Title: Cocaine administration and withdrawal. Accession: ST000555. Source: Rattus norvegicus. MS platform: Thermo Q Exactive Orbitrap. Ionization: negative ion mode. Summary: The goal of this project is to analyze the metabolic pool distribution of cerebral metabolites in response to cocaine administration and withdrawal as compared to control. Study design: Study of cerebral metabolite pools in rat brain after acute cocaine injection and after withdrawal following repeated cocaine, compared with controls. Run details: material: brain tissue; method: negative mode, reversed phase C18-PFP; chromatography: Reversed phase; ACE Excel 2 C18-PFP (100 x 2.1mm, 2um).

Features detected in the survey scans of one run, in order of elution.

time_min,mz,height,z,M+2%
6.20,898.1,1.9e4,-,-
6.20,916.7,1.7e4,-,-
6.20,878.4,1.5e4,-,-
6.20,933.3,1.2e4,-,-
6.20,856.6,1.1e4,-,-
6.20,941.5,9.4e3,-,-
6.20,577.5,8.7e3,-,-
6.20,596.3,7.5e3,-,-
6.20,550.6,6.3e3,-,-
6.21,899.7,1.4e4,-,-
6.21,959.6,1.3e4,-,-
6.21,906.3,1.3e4,-,-
6.21,817.2,1.2e4,-,-
6.21,416.3,1.1e4,-,-
6.21,710.8,9.8e3,-,-
6.21,684.9,9.0e3,-,-
6.21,781.5,8.7e3,-,-
6.21,702.5,8.7e3,-,-
6.21,197.1,8.2e3,-,-
6.21,751.2,7.0e3,-,-
6.22,824.1,3.3e4,-,-
6.22,923.2,1.8e4,-,-
6.22,989.1,1.4e4,-,-
6.22,786.2,9.6e3,-,-
6.22,703.7,9.2e3,1,-
6.22,654.8,8.9e3,-,-
6.22,712.5,8.3e3,-,-
6.22,811.7,8.2e3,-,-
6.22,870.4,7.7e3,-,-
6.22,841.8,7.3e3,-,-
6.22,733.7,6.8e3,-,-
6.22,441.4,2.6e4,1,-
6.22,897.2,2.3e4,-,-
6.22,938.8,2.2e4,1,-
6.22,885.4,1.7e4,-,-
6.22,801.2,1.7e4,-,-
6.22,739.5,1.3e4,-,-
6.22,982.6,1.2e4,-,-
6.22,778.5,1.1e4,-,-
6.22,846.4,1.1e4,-,-
